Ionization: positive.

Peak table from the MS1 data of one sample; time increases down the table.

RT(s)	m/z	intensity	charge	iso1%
243	738.213	1.1e4	2	53
243	739.449	1.1e4	-	-
243	595.961	1.1e4	-	-
243	595.571	1.0e4	-	-
243	739.202	8.7e3	2	101
243	737.960	8.2e3	2	119
243	978.257	6.5e3	3	93
243	740.697	5.9e3	-	-
243	979.915	5.8e3	-	-
243	596.563	5.2e3	-	-
244	603.976	2.7e4	-	-
244	602.981	2.1e4	-	-
244	604.175	2.0e4	-	-
244	603.186	1.9e4	-	-
244	602.782	1.5e4	-	-
244	749.217	1.4e4	-	-
244	750.457	1.3e4	-	-
244	604.374	1.1e4	-	-
244	748.968	8.5e3	2	132
244	750.207	8.5e3	2	112
244	603.380	7.9e3	-	-
244	599.574	6.8e3	-	-
244	605.368	6.7e3	-	-
244	749.723	6.2e3	-	-
244	992.604	6.2e3	3	143
244	994.593	5.9e3	-	-
244	602.986	2.2e4	-	-
244	604.967	1.6e4	-	-
244	613.573	1.2e4	-	-
244	605.167	1.2e4	-	-
244	604.771	1.1e4	-	-
244	613.182	1.1e4	-	-
244	609.367	6.8e3	-	-
244	514.651	5.3e3	-	-
244	612.779	3.3e4	-	-
244	611.790	2.7e4	-	-
244	612.980	2.4e4	-	-
244	612.579	2.2e4	-	-
244	611.989	2.1e4	-	-
244	613.772	1.8e4	-	-
244	611.585	1.6e4	-	-
244	760.226	1.4e4	2	50
244	761.464	1.2e4	2	52
244	612.188	1.0e4	-	-
244	761.213	9.4e3	2	107
244	608.382	7.1e3	-	-
244	614.173	7.1e3	-	-
244	514.481	6.8e3	-	-
244	614.766	6.3e3	-	-
244	762.705	6.0e3	-	-
244	608.582	5.7e3	-	-
244	513.654	5.5e3	-	-
245	621.583	3.4e4	-	-
245	620.594	3.3e4	-	-
245	621.787	3.3e4	-	-
245	620.797	2.7e4	-	-
245	622.576	2.1e4	-	-
245	620.395	1.8e4	-	-
245	622.776	1.7e4	-	-
245	772.468	1.7e4	1	32
245	622.379	1.6e4	-	-
245	621.985	1.5e4	-	-
245	770.982	1.0e4	2	130
245	622.980	9.8e3	-	-
245	521.652	7.8e3	3	71
245	759.968	7.7e3	-	-
245	773.715	7.5e3	-	-
245	617.187	7.4e3	-	-
245	772.971	6.9e3	2	78
245	617.386	6.6e3	-	-
245	520.823	6.2e3	3	127
245	773.955	6.1e3	-	-
245	618.179	6.1e3	-	-
245	622.185	5.0e3	-	-
245	629.401	3.6e4	-	-
245	630.592	3.1e4	-	-
245	629.597	3.0e4	-	-
245	621.388	2.6e4	-	-
245	631.582	1.9e4	-	-
245	620.390	1.9e4	-	-
245	631.188	1.5e4	-	-
245	771.229	1.5e4	-	-
245	528.330	1.4e4	-	-
245	630.790	1.4e4	1	62
245	783.230	1.3e4	2	116
245	528.989	9.8e3	-	-
245	520.991	9.1e3	-	-
245	625.997	8.8e3	-	-
245	527.508	8.4e3	-	-
245	623.359	6.4e3	-	-
245	527.670	6.4e3	-	-
245	518.157	6.0e3	-	-
245	627.185	5.5e3	-	-
245	639.391	3.1e4	1	56
245	630.193	2.9e4	-	-
245	629.198	2.1e4	-	-
245	535.664	2.0e4	2	34
245	793.245	2.0e4	-	-
245	639.596	1.8e4	-	-
245	629.801	1.8e4	-	-
245	536.497	1.7e4	-	-
245	783.480	1.6e4	-	-
245	529.158	1.3e4	1	53
245	794.229	1.1e4	2	124
245	535.011	1.1e4	-	-
245	528.161	1.0e4	3	117
245	781.983	1.0e4	2	138
245	634.794	9.6e3	-	-
245	640.589	8.2e3	-	-
245	634.998	8.1e3	-	-
245	525.491	7.7e3	-	-
245	536.829	7.7e3	3	111
245	529.987	7.2e3	-	-
245	784.471	6.5e3	2	102
246	638.997	3.1e4	-	-
246	638.406	2.8e4	-	-
246	638.004	2.3e4	-	-
246	535.670	2.2e4	-	-
246	638.604	1.9e4	-	-
246	794.484	1.8e4	-	-
246	639.989	1.8e4	-	-
246	535.502	1.6e4	3	99
246	647.411	1.6e4	-	-
246	536.327	1.4e4	3	87
246	782.233	1.4e4	2	65
246	792.995	1.2e4	2	144
246	533.657	9.8e3	-	-
246	793.744	9.4e3	-	-
246	534.840	9.3e3	-	-
246	794.988	8.7e3	-	-
246	532.665	8.6e3	3	86
246	635.785	8.4e3	-	-
246	536.008	8.4e3	-	-
246	643.801	8.3e3	-	-
246	795.726	8.1e3	-	-
246	640.969	7.7e3	-	-
246	532.010	6.8e3	-	-
246	641.368	6.2e3	-	-
246	650.172	5.9e3	-	-
246	795.476	5.5e3	2	119
246	648.200	3.4e4	-	-
246	647.800	2.9e4	-	-
246	543.009	2.4e4	-	-
246	640.189	2.3e4	-	-
246	543.831	2.2e4	3	54
246	804.251	2.0e4	2	57
246	543.668	2.0e4	3	81
246	649.194	1.9e4	-	-
246	805.491	1.9e4	2	52
246	542.839	1.9e4	3	114
246	646.809	1.9e4	-	-
246	542.179	1.4e4	-	-
246	544.661	1.2e4	-	-
246	804.001	1.1e4	2	156
246	551.503	1.1e4	-	-
246	542.017	1.0e4	3	84
246	532.828	9.9e3	-	-
246	643.603	9.3e3	-	-
246	541.159	7.6e3	-	-
246	644.592	7.5e3	-	-
246	648.598	6.7e3	-	-
246	806.480	6.3e3	2	128
246	533.824	5.7e3	-	-
246	547.160	5.5e3	-	-
246	652.977	5.3e3	-	-
246	657.007	3.4e4	-	-
246	550.340	3.0e4	3	61
246	657.797	2.7e4	-	-
246	549.523	2.1e4	2	33
246	815.258	2.1e4	2	55
246	655.613	2.0e4	-	-
246	816.497	2.0e4	-	-
246	657.597	1.9e4	-	-
246	551.003	1.9e4	3	101
246	657.999	1.8e4	-	-
246	657.208	1.8e4	-	-
246	549.687	1.7e4	-	-
246	648.794	1.7e4	-	-
246	648.398	1.6e4	1	61
246	805.235	1.5e4	2	114
246	815.005	1.3e4	2	140
246	816.245	1.1e4	2	150
246	652.409	1.1e4	-	-
246	549.352	1.0e4	-	-
246	658.199	1.0e4	-	-
246	806.732	9.7e3	-	-
246	548.160	9.4e3	2	56
246	816.997	9.2e3	2	93
246	653.395	8.5e3	-	-
246	555.171	8.3e3	-	-
246	652.604	8.3e3	-	-
246	539.515	7.6e3	-	-
246	658.579	7.0e3	-	-
246	647.606	6.9e3	-	-
246	658.978	6.6e3	-	-
246	658.378	5.9e3	-	-
247	664.822	3.1e4	-	-
247	656.018	3.0e4	-	-
247	665.411	3.0e4	-	-
247	550.348	2.9e4	3	62
